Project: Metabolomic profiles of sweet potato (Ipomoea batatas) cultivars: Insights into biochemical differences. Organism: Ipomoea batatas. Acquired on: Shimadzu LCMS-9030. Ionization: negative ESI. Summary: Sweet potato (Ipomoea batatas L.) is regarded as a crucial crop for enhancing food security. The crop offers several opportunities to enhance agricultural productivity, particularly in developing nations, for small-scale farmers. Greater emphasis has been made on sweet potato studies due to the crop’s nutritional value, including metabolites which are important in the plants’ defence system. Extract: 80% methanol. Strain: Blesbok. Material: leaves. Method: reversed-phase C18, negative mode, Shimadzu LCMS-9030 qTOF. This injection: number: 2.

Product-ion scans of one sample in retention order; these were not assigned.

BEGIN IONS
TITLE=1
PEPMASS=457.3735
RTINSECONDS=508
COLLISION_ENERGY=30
385.315 100
457.372 29
313.256 11
331.267 6
END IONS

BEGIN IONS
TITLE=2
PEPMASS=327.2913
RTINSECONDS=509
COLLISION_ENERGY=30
281.285 100
END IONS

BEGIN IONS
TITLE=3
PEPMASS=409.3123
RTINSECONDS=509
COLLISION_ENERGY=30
409.312 100
335.239 6
END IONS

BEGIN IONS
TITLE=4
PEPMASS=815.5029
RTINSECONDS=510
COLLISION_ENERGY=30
815.503 100
325.380 4
END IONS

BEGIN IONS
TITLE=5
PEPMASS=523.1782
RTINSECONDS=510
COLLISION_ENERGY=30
193.906 100
164.903 85
523.176 74
266.937 60
252.922 55
END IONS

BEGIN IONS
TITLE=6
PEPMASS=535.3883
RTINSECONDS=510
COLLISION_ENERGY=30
489.383 100
181.885 34
END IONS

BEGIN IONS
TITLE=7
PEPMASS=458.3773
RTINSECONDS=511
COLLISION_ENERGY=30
386.317 100
458.375 69
END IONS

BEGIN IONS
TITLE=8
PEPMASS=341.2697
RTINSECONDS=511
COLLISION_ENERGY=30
283.264 100
END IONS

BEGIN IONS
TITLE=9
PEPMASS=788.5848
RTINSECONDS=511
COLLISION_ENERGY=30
742.573 100
143.037 15
END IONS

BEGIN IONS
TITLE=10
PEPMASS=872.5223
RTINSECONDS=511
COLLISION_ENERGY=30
130.944 100
100.933 38
END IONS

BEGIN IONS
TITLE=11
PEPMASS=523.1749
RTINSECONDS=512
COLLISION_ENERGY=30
193.909 100
266.935 68
164.904 45
END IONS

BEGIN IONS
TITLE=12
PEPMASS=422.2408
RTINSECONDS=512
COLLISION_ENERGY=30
185.022 100
END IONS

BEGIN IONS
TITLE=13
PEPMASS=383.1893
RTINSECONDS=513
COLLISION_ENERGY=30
116.928 100
100.933 24
139.347 11
END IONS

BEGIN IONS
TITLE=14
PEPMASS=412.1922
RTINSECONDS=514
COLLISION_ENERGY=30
283.265 100
END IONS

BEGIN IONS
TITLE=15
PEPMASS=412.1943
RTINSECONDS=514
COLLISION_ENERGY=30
283.264 100
END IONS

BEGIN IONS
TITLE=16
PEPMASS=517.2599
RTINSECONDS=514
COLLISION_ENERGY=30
281.250 100
159.084 31
END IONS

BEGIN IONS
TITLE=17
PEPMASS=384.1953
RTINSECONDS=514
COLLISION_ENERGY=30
116.928 100
117.927 89
198.473 39
END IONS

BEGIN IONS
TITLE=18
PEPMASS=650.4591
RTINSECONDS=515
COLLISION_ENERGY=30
366.186 100
650.459 96
283.264 21
END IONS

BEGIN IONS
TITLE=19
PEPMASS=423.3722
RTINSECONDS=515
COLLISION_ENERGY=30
255.233 100
167.012 4
END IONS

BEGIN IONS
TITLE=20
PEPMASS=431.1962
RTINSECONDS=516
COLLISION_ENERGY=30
289.147 100
102.933 70
337.167 52
291.163 49
END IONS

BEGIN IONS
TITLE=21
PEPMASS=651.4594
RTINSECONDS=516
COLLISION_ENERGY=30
651.465 100
367.191 43
366.184 41
END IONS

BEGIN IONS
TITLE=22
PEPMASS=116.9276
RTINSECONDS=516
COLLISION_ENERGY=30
100.927 100
END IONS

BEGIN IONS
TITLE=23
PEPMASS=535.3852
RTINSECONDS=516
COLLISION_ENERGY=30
489.377 100
END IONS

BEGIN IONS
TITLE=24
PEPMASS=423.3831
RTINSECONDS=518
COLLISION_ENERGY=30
255.233 100
END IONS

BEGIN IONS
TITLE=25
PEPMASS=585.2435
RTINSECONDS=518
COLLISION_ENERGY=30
281.250 100
449.270 41
END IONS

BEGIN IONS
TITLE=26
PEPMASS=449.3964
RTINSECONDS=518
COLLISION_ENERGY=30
281.249 100
281.353 5
END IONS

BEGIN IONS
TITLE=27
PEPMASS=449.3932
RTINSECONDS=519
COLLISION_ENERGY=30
281.249 100
END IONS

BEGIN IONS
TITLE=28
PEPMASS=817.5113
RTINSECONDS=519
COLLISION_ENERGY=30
817.512 100
END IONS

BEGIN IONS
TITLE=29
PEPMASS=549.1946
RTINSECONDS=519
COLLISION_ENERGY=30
549.194 100
194.913 69
167.009 47
END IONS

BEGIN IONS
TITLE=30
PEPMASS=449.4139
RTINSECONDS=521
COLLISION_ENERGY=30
281.249 100
END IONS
